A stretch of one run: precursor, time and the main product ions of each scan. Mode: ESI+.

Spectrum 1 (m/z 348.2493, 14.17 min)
117.0856 6
129.8754 7
137.1017 40
194.1102 14
199.8670 10
200.8739 7
201.8656 10
205.8583 8
215.8614 12
216.8615 31
217.8570 100
218.8572 15
219.8551 24
219.8745 7
220.1267 6
222.1049 6
233.8670 6
234.8727 8
235.8684 34
236.1214 10
236.8689 7
237.8666 8
248.1222 11
253.8794 12
276.1541 7
283.2619 6
284.2624 6
345.1873 6

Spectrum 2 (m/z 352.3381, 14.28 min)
137.1014 37
154.1169 9
164.8684 39
168.8634 20
180.8635 12
184.8580 22
194.1108 20
196.8591 8
199.8670 10
200.8547 14
203.8604 14
203.8992 8
210.8737 31
215.8620 13
218.8674 11
236.1218 14
252.8711 8
253.8704 9
254.8653 100
255.8653 31
258.8596 9
272.8759 40
273.8763 15
290.8871 14
291.8890 8
349.1832 41
350.1848 10
350.2272 9

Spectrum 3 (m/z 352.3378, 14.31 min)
137.1020 31
164.8683 29
165.8686 9
166.8825 11
168.8629 17
169.8643 10
182.8776 9
184.8602 9
185.8876 13
194.1107 9
200.8628 9
202.8676 19
205.8562 10
206.1124 12
210.8747 17
218.8629 10
230.8641 11
250.8537 9
252.8683 11
254.8658 100
258.8615 14
270.8816 9
272.8771 30
278.2452 9
290.8887 15
299.7832 10
349.1824 63
350.2314 12

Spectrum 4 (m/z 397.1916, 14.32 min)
140.9799 17
141.9528 41
154.9980 20
158.1475 20
158.9561 16
169.0121 26
169.9966 27
172.8566 21
173.0064 18
185.0061 21
198.0307 16
212.9997 16
216.8858 18
218.8626 21
226.7885 20
229.8568 17
230.8647 16
256.0598 17
256.2627 16
278.2476 16
283.2617 26
295.2700 29
296.2937 16
311.2927 100
312.2958 20
379.3146 16
393.2080 42
394.2118 23

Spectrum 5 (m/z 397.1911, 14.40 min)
140.9818 23
141.9531 100
142.0010 28
154.9980 25
158.1498 28
158.9914 33
166.9970 23
169.0136 24
169.9984 44
170.9906 54
172.8590 40
182.0190 27
183.0291 34
184.0148 26
185.8794 31
187.0212 23
201.8598 29
203.8550 25
219.0741 24
221.8635 24
236.8721 25
242.7948 32
263.9322 23
306.7573 58
311.2920 64
314.7697 32
322.8080 25
393.2095 32

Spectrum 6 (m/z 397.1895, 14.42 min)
127.9733 25
131.9237 21
141.9529 100
149.9348 26
154.9963 21
155.9809 28
158.1488 28
168.0053 26
169.9979 70
172.8563 40
184.0139 33
185.8866 27
186.9999 30
188.0083 29
190.8672 23
200.9910 22
212.0451 18
224.8302 20
244.7876 18
276.8980 19
295.2718 23
296.2918 34
296.7589 24
306.7586 50
311.2911 24
314.7705 23
318.7921 19
393.2097 27

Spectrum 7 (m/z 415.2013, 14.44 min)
154.9968 100
156.1318 41
159.9640 55
169.9992 59
170.0200 73
170.1134 57
172.8580 84
182.0210 52
190.8689 83
200.0318 48
202.8656 52
217.8556 41
225.0397 68
226.0493 78
229.8558 42
236.8741 46
244.0582 62
246.8607 65
248.8995 71
256.8148 41
260.8780 60
262.8525 52
264.8694 69
282.0760 46
304.8500 48
318.7915 50
372.1736 41
413.3233 65

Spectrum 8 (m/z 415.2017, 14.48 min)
149.0175 42
151.9305 40
154.9603 40
154.9985 45
159.9645 85
172.8569 84
183.0285 45
188.0083 49
190.8668 57
198.0310 63
200.8642 73
202.8655 41
203.8600 52
212.0340 67
225.0415 42
226.0476 100
228.0620 41
239.0655 51
240.0783 50
242.8479 44
243.0440 42
244.0573 45
246.8585 56
258.8600 40
260.8792 41
270.8364 43
272.0536 56
372.1765 49

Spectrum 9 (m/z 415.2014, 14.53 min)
159.9628 43
212.0449 27
219.1550 29
246.8579 65
254.0941 39
262.8544 29
264.8682 32
271.1526 58
272.0531 68
272.1539 27
273.0578 26
303.8828 46
310.1573 100
311.1591 28
337.7902 46
338.1901 45
340.7528 26
352.7774 30
355.7957 27
369.1943 49
370.1985 52
370.7884 29
373.7646 26
388.2084 46
391.1960 29
394.3658 28
413.2654 47
415.1992 54

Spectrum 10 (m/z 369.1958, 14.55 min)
139.9863 35
169.9969 48
172.8564 35
176.1387 29
185.8891 44
191.8308 36
192.9557 34
201.8596 41
202.9521 81
206.7786 34
207.8271 61
210.0016 29
244.7888 100
248.8310 45
248.8539 45
249.8963 32
255.8319 34
262.7995 66
266.9942 30
268.2608 97
269.2624 40
270.8023 33
280.8116 41
288.7444 29
296.7601 32
306.7601 33
314.7704 29
324.3233 33

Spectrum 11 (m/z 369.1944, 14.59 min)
129.9644 19
141.9527 21
169.9983 18
173.9924 15
185.8890 19
198.0304 23
200.8629 29
201.8594 15
202.9520 33
203.9003 17
207.8270 16
210.0035 16
212.0441 26
214.8016 19
214.8677 17
216.7967 18
232.8806 25
236.8518 19
242.7944 19
244.7877 100
250.8485 23
253.9946 18
256.2587 19
260.8036 16
267.0975 16
268.2608 29
288.7823 15
306.7564 23

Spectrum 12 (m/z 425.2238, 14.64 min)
141.9527 9
169.9982 16
184.0134 15
233.1722 13
239.1447 10
254.0927 13
266.1651 11
296.1439 9
310.1573 100
311.1613 18
336.1719 14
338.1884 41
339.1943 19
341.1988 14
343.1891 10
346.1327 19
364.1459 10
369.1952 27
377.9492 12
382.1575 11
383.1759 10
384.1922 9
387.1627 26
387.2047 34
388.1635 13
405.1716 49
405.2165 10
407.1713 16

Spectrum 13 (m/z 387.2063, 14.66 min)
121.0256 13
131.9234 33
133.9203 14
149.0175 100
155.9665 15
160.9837 20
164.1104 13
169.9962 16
172.8567 21
176.9213 14
178.9416 20
180.9304 13
191.8329 13
218.8037 15
224.8293 25
230.1317 16
233.9857 13
236.8518 15
242.8396 14
244.7910 19
255.8267 15
260.8503 16
263.8625 14
266.8565 16
281.0471 15
285.0274 15
334.8350 24
383.3156 13

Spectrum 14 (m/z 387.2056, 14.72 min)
129.0489 28
149.0175 100
167.0288 19
184.0135 23
225.0407 13
233.9821 13
240.0763 14
241.1760 19
243.1290 13
243.1923 19
259.1879 18
260.8755 13
268.1077 19
275.8847 20
279.1569 14
279.2292 13
281.8648 18
305.8179 16
306.0566 14
310.1565 41
312.8453 13
328.8736 17
347.8180 29
365.8274 15
369.1958 19
371.2278 39
383.3133 29
387.2047 14

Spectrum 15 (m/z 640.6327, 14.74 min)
113.0717 27
119.0287 32
133.0442 56
134.0443 20
135.0230 31
149.0401 24
169.9977 17
171.1497 39
198.0468 25
199.1862 18
211.1381 16
227.2131 17
256.2514 18
269.2646 20
279.0253 17
293.9236 17
309.2934 39
311.3109 86
312.3137 59
329.3223 100
330.3236 32
339.1965 27
343.1383 16
413.1652 17
444.9585 18
445.7846 23
446.7047 18
605.4269 22

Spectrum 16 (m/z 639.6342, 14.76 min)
113.0740 13
133.0435 47
143.1192 18
149.0392 22
166.0802 13
185.1677 13
199.1822 12
225.0413 12
273.2587 12
281.2639 12
309.1477 34
311.3107 51
312.3133 35
313.2727 19
320.7940 13
329.3222 100
337.1813 17
343.7338 15
372.3173 14
386.8301 13
390.1992 13
408.7872 15
420.7241 12
502.0807 15
507.3181 23
605.4279 19
606.4316 18
639.6274 35

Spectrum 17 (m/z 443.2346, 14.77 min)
167.0286 18
211.1403 16
233.1725 17
268.1105 24
310.1570 96
311.1596 29
312.1662 18
328.1671 19
336.1704 19
338.1874 34
357.1672 17
364.1901 20
369.1954 28
372.1947 17
375.2123 16
393.1883 18
398.1922 52
398.2284 22
400.2269 25
402.2065 44
405.1715 100
407.1712 25
416.2051 19
416.2384 24
420.2166 16
423.1835 54
425.1817 21
443.2320 19

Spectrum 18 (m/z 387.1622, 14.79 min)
147.0598 33
149.0184 100
167.0266 24
173.1295 20
184.0125 43
205.9807 21
225.0389 22
227.1214 35
254.0911 21
259.1900 33
269.8887 23
273.8389 17
275.8876 19
279.1589 25
282.8598 18
282.8839 17
283.8651 17
292.0125 24
299.8918 19
310.1560 93
328.8760 26
330.8513 24
343.8867 21
347.8963 20
369.1948 23
371.2254 45
372.2299 22
383.3168 18

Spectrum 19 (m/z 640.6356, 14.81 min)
311.3114 16
329.3219 18
330.3262 5
338.1941 2
371.3172 3
387.3102 5
405.3246 2
468.7723 2
502.9842 2
507.3167 5
508.3199 4
509.3211 2
512.8652 3
528.7288 2
539.0228 2
543.0815 2
549.9512 2
550.0326 2
564.0657 3
566.1982 2
590.2431 2
595.0350 2
600.9680 2
605.4282 8
606.4296 5
607.4288 2
608.4240 2
640.6323 100

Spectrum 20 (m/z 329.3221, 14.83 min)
162.0852 49
162.8264 93
164.8249 68
164.8673 56
165.1561 40
172.8566 100
174.9878 42
182.8350 70
187.8651 38
189.8604 36
190.8686 90
192.8312 37
202.8668 83
206.9396 40
207.8258 44
208.8344 70
208.8814 40
215.8112 71
219.8937 43
220.8371 46
228.8677 47
239.8306 41
244.7931 81
249.8686 40
260.8717 40
262.9916 43
285.8520 43
326.3448 38

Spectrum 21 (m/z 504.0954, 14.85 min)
159.9638 7
164.9168 8
172.9493 11
174.9453 9
179.0461 8
189.9596 7
190.9607 7
194.1136 6
213.9756 7
226.0609 6
231.9901 7
241.8921 6
261.0364 8
268.2979 24
269.3013 11
307.1352 6
307.1543 7
308.1361 11
308.1579 6
309.1483 100
310.1539 28
314.7313 6
327.1602 19
328.1635 8
336.1716 9
373.7740 6
379.7832 7
427.0863 7

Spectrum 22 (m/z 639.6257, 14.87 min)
113.0714 18
119.0296 17
129.1032 17
133.0443 100
135.0218 19
149.0386 16
199.1843 18
224.0350 18
255.2491 28
295.2777 24
311.3109 66
312.3139 44
318.7920 34
327.1571 15
329.3217 71
330.3259 23
341.8028 16
347.8185 15
372.3182 15
389.1497 16
423.0047 17
424.8092 16
459.8640 16
500.1979 16
507.3169 15
605.4279 27
606.4343 14
639.6287 28

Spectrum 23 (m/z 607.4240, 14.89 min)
282.2759 21
310.1567 94
311.1573 19
354.8016 18
355.0687 100
356.0682 43
357.0666 22
371.0998 24
376.0886 17
458.7729 18
464.0432 19
464.0903 22
494.1436 17
523.7571 24
552.6531 20
560.1450 17
566.4017 27
567.6502 17
568.1130 24
569.1253 20
569.6700 21
570.3730 18
571.7390 19
583.1000 21
586.0806 20
602.4228 23
603.4222 19
607.4185 18

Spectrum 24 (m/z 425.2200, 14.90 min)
131.9252 66
137.1021 28
141.9643 37
148.9288 15
149.0170 16
154.0376 16
155.9818 16
159.9770 16
169.9965 55
172.8552 16
172.9718 23
174.9984 18
180.0181 30
184.0135 100
188.0084 22
196.0131 21
198.0289 32
203.9941 16
210.1017 17
212.0445 16
226.0618 29
233.8769 16
249.8716 15
253.0863 24
295.1937 23
307.9395 15
308.1400 16
310.1573 19

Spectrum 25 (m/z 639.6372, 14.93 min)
133.0436 3
279.8918 1
310.1548 1
311.3103 8
312.3133 2
313.2680 1
313.2932 2
329.3208 12
330.3231 3
338.1889 1
371.3156 4
372.3199 1
387.3089 2
403.3401 1
406.3272 2
422.4378 1
476.7432 1
492.1075 1
507.3164 4
509.3180 2
548.9379 2
561.6323 2
603.0491 1
605.4276 7
606.4320 4
625.4438 1
630.4479 1
639.6306 100

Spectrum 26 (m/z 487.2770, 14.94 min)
159.9641 30
191.9495 29
263.9912 39
310.1574 61
357.7301 28
370.1957 37
387.1613 46
387.2054 65
388.2068 29
405.2137 34
406.1462 42
408.1368 33
415.2365 32
424.1566 47
425.1549 47
432.7362 30
439.8432 42
443.2349 94
443.7549 30
444.2532 100
445.0943 40
445.2502 31
446.1183 29
448.1032 38
461.2427 80
462.1219 34
462.2445 38
465.1936 31

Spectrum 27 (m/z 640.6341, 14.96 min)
133.0432 3
212.1402 3
311.3115 20
312.3154 2
329.3209 24
330.3221 8
371.3167 4
372.3152 4
387.3084 4
405.9484 3
482.6626 2
496.6656 2
507.3180 10
508.3211 8
509.1637 2
509.3207 2
514.9734 2
519.6767 3
530.1442 2
559.6188 3
564.8704 2
585.2412 2
595.2066 2
599.1904 3
605.4310 10
606.4341 9
607.4240 3
640.6340 100

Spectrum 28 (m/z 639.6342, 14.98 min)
119.0284 13
127.0891 12
133.0443 12
134.0423 17
149.0399 18
169.9962 14
171.1528 11
184.0123 10
185.1698 13
227.2149 16
241.2317 16
295.2812 13
309.2948 17
311.3110 100
312.3133 25
313.2869 22
329.3219 84
330.3232 30
336.1730 10
338.1856 16
370.2016 11
384.9489 12
392.3055 11
410.0840 16
509.9139 10
523.0792 11
605.4302 23
639.6358 15

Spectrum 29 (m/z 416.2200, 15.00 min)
149.0176 26
167.0279 25
194.1094 25
218.8640 25
271.1502 100
286.8594 39
288.8585 29
299.9081 25
303.8838 36
310.1569 55
311.1591 46
311.8698 33
336.1741 31
338.1913 46
339.7676 27
346.8249 24
353.8102 24
354.1480 25
357.2034 27
372.1733 26
373.1940 27
373.2515 24
378.1438 32
387.2070 40
391.2034 24
395.9125 32
397.2391 27
416.2211 74

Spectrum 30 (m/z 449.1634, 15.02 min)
195.9554 12
240.0746 11
254.0914 10
310.1562 68
311.1609 21
321.8260 17
324.1752 13
336.1698 11
388.2275 11
405.1730 70
406.1710 27
407.1706 46
407.7517 17
408.1740 19
413.8182 12
415.2322 15
415.8297 11
416.2227 36
417.2252 14
423.1850 100
424.1847 40
424.2547 13
425.1805 40
425.9417 11
442.1683 12
443.2911 11
444.1548 14
446.2433 19

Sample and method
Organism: Aspergillus fumigatus
Mass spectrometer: impact II
Strain: CBS144.89
Medium: YPD
Study: Aspergillus fumigatus CBS144.89 in different media
